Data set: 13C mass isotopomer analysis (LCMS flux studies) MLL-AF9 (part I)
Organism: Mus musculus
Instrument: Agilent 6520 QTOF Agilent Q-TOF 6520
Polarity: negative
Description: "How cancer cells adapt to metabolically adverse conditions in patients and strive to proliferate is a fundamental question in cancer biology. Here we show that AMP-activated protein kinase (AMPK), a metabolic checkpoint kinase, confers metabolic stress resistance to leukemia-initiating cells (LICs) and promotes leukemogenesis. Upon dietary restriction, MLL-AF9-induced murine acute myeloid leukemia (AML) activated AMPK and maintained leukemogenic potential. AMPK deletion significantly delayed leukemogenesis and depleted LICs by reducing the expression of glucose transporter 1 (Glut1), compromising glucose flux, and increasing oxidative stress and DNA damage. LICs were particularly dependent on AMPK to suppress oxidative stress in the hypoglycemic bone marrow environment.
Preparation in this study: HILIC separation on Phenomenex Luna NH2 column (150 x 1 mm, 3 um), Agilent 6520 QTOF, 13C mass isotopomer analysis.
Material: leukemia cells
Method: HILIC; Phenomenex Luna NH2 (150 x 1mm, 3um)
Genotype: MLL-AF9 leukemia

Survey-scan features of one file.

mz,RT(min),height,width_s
465.136,29.30,7.8e3,91
970.229,29.31,8.7e3,43
769.194,29.31,5.5e3,51
1028.198,29.31,4.8e3,51
443.236,29.41,6.2e3,23
818.591,29.45,8.5e3,167
574.495,29.46,6.8e3,119
783.246,29.51,4.7e3,45
797.549,29.55,5.2e3,178
390.310,29.56,6.9e3,67
789.547,29.61,3.6e4,53
788.544,29.66,7.8e4,53
796.547,29.68,1.2e4,179
443.238,29.68,5.5e3,77
365.263,29.70,9.2e3,52
389.307,29.71,2.2e4,72
790.550,29.71,1.1e4,65
829.285,29.90,6.1e4,41
793.308,29.91,6.4e3,39
795.550,29.95,1.2e4,159
794.547,30.03,2.5e4,171
311.167,30.11,6.2e3,201
699.510,30.20,2.8e4,148
676.498,30.21,6.6e3,267
702.515,30.28,9.0e3,231
698.512,30.30,4.8e4,128
725.524,30.41,7.5e3,196
891.251,30.43,6.9e3,76
724.523,30.48,1.4e4,208
700.515,30.48,1.0e4,169
889.252,30.50,8.4e3,77
701.512,30.51,1.9e4,253
890.254,30.58,6.0e3,76
465.142,30.96,5.2e3,12
465.142,31.13,4.9e3,19
249.029,31.18,6.1e3,22
525.319,31.20,6.0e3,71
517.277,31.36,9.5e3,87
516.281,31.36,7.6e3,76
515.280,31.41,1.8e4,79
822.565,31.45,1.4e4,118
820.564,31.56,2.8e4,120
465.145,31.60,4.6e3,25
823.569,31.63,6.1e3,121
821.570,31.65,1.4e4,119
1024.363,31.80,6.7e3,90
1023.361,31.93,8.2e3,91
1025.361,31.93,6.7e3,94
465.145,32.23,4.6e3,43
754.551,32.65,8.2e3,135
717.526,32.71,7.1e3,99
716.523,32.85,1.5e4,99
249.029,32.85,5.9e3,22
766.539,33.23,5.6e4,94
767.542,33.33,2.9e4,90
891.639,33.36,4.6e3,88
890.639,33.41,7.4e3,79
249.029,33.70,5.2e3,9
